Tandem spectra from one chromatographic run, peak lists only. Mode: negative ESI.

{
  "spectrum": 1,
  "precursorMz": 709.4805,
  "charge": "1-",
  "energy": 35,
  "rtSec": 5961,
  "peakList": {"279.2610": 100, "280.2820": 21, "447.3807": 11, "448.3900": 3, "691.4281": 6, "692.3806": 3}
}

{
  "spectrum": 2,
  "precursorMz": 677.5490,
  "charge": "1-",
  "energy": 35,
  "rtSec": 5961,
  "peakList": {"571.7640": 17, "609.5411": 7, "615.7827": 24, "619.6398": 15, "631.3455": 23, "633.5818": 48, "635.6049": 9, "641.0760": 7, "658.5103": 15, "659.6959": 100}
}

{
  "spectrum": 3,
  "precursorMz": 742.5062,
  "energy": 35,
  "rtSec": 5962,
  "peakList": {"412.3459": 100, "695.7726": 3, "698.7169": 5, "723.6542": 6, "724.5987": 12}
}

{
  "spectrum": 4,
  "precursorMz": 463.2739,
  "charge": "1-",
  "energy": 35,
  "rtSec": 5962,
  "peakList": {"209.0161": 11, "403.3133": 3, "419.2271": 9, "445.3218": 63, "446.4867": 22, "447.3546": 100, "448.4290": 33}
}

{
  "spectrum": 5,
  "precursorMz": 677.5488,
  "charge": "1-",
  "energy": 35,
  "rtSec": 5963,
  "peakList": {"613.4261": 11, "615.8331": 27, "617.7111": 14, "619.6675": 15, "631.4224": 25, "633.3659": 47, "641.4272": 13, "658.8376": 17, "659.6312": 100, "660.7380": 17}
}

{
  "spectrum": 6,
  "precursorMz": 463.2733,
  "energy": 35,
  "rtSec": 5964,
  "peakList": {"209.0728": 13, "419.4150": 10, "442.9037": 3, "445.3232": 62, "447.3710": 100, "448.3481": 29}
}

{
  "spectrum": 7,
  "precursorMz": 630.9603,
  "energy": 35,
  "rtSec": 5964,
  "peakList": {"281.0234": 29, "381.1341": 22, "474.4261": 30, "540.3466": 26, "584.4487": 60, "585.3952": 37, "587.5770": 38, "612.0917": 70, "613.0815": 100, "613.8705": 24}
}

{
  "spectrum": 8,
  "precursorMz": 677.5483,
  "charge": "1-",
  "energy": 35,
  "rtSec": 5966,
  "peakList": {"613.1714": 13, "615.6535": 57, "617.3990": 22, "619.4387": 20, "631.7540": 18, "632.8038": 28, "633.7290": 35, "641.5909": 13, "647.4214": 11, "659.6271": 100}
}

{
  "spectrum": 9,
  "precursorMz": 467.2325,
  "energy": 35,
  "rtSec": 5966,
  "peakList": {"405.4317": 8, "449.3239": 100, "450.3568": 21}
}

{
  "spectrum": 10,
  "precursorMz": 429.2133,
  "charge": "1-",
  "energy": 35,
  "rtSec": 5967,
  "peakList": {"143.9153": 7, "158.8915": 7, "366.3719": 6, "367.3767": 6, "369.4547": 7, "382.3230": 8, "393.3306": 25, "410.3038": 20, "411.3967": 100, "414.2376": 12}
}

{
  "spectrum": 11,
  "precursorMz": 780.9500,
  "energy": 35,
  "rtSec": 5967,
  "peakList": {"331.0638": 6, "720.6420": 4, "734.8721": 5, "736.3046": 10, "761.1735": 4, "762.5361": 100, "763.6254": 4}
}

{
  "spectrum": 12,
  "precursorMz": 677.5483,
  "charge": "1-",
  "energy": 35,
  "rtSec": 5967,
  "peakList": {"507.3065": 16, "563.8231": 15, "589.5775": 16, "617.5893": 45, "619.5641": 40, "634.9935": 55, "635.8427": 17, "641.1176": 13, "660.8134": 47, "661.7026": 100}
}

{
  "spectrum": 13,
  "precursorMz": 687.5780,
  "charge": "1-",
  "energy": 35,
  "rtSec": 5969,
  "peakList": {"641.7426": 7, "642.7260": 100, "669.6884": 3}
}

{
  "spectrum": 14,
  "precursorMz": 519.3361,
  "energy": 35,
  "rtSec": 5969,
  "peakList": {"265.0645": 14, "266.0677": 4, "463.3652": 3, "475.3456": 39, "476.3132": 14, "501.4185": 100, "502.5038": 33, "503.3740": 43, "504.3475": 14}
}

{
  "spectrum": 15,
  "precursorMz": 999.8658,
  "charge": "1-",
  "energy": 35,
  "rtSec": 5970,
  "peakList": {"469.6608": 21, "633.1272": 23, "668.6259": 72, "669.3537": 27, "797.2220": 24, "813.4940": 34, "916.3326": 19, "939.6315": 22, "981.4523": 100, "982.4231": 95}
}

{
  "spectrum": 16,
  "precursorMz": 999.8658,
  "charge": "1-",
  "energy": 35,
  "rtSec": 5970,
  "peakList": {"478.6624": 12, "664.5137": 14, "747.3521": 9, "845.3535": 25, "898.9227": 14, "942.3010": 19, "956.5245": 19, "981.6907": 9, "982.6893": 100, "983.6831": 16}
}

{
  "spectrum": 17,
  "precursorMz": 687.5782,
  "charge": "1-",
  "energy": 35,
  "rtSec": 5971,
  "peakList": {"619.5953": 3, "642.0523": 50, "642.7063": 100, "643.7271": 3, "669.2258": 3, "670.4807": 9, "672.9183": 5}
}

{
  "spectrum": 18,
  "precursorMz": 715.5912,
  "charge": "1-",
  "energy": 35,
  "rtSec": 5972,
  "peakList": {"461.3727": 39, "699.6116": 100}
}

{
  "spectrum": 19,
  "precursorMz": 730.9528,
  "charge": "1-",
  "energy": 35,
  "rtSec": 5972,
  "peakList": {"219.0172": 52, "281.0812": 65, "331.0507": 47, "380.9837": 94, "531.2383": 61, "686.1713": 62, "695.6622": 52, "710.5020": 79, "712.5380": 100, "713.6080": 83}
}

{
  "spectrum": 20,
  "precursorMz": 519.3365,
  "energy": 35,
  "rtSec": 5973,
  "peakList": {"265.0402": 13, "465.4131": 3, "475.3198": 44, "476.3745": 14, "491.4427": 4, "501.3535": 100, "502.4326": 40, "503.3759": 36, "504.4747": 21}
}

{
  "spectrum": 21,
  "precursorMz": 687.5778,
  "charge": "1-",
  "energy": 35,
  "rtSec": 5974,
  "peakList": {"627.5179": 4, "642.0191": 14, "642.7650": 100, "669.6282": 3, "670.3693": 4, "671.4385": 4, "672.4639": 5}
}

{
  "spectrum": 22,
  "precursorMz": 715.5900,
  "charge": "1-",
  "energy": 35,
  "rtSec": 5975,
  "peakList": {"461.3618": 47, "699.0571": 4, "699.7094": 100}
}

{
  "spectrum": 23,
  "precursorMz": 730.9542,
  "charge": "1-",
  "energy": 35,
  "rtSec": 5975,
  "peakList": {"281.1424": 26, "331.0062": 43, "369.1453": 24, "381.1239": 71, "481.0565": 32, "531.0442": 33, "542.1833": 26, "712.5190": 100, "713.4235": 98, "715.2392": 65}
}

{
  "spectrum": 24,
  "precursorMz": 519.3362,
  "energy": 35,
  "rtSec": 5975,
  "peakList": {"265.0643": 15, "266.1652": 3, "465.3503": 5, "475.3351": 39, "476.3735": 18, "477.3497": 4, "501.3590": 100, "502.4029": 42, "503.4024": 41, "504.4794": 18}
}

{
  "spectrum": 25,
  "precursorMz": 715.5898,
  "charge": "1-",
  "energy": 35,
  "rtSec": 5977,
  "peakList": {"461.4160": 48, "699.6043": 100}
}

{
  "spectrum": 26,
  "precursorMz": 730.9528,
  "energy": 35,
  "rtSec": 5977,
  "peakList": {"281.0458": 45, "331.0670": 42, "381.1790": 30, "431.0950": 31, "639.1368": 34, "671.8913": 40, "686.7554": 39, "711.0283": 37, "712.9951": 100, "713.6734": 40}
}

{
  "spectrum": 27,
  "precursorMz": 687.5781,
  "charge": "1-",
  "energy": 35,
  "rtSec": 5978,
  "peakList": {"463.5264": 6, "601.5466": 10, "627.6190": 9, "629.5515": 12, "631.2842": 8, "642.9232": 25, "643.7259": 100, "645.4214": 19, "670.9199": 16, "671.6826": 34}
}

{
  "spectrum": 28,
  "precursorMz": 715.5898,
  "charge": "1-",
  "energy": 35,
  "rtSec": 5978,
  "peakList": {"461.3879": 29, "462.5024": 26, "670.4221": 3, "699.6140": 34, "700.6091": 100}
}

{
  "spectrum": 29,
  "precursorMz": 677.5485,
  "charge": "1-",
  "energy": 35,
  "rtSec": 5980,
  "peakList": {"593.6582": 25, "617.5806": 27, "619.4630": 34, "621.5453": 37, "633.6044": 27, "634.8279": 26, "635.7123": 34, "643.5875": 25, "661.0147": 100, "661.7577": 92}
}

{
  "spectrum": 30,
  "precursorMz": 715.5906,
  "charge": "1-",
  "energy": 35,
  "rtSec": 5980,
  "peakList": {"461.3136": 31, "462.4234": 24, "699.5835": 45, "700.6603": 100}
}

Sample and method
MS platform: LTQ-FT (Thermo Fisher Scientific)
This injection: blank or medium control
Title: LC-MS analysis of parsley
Accession: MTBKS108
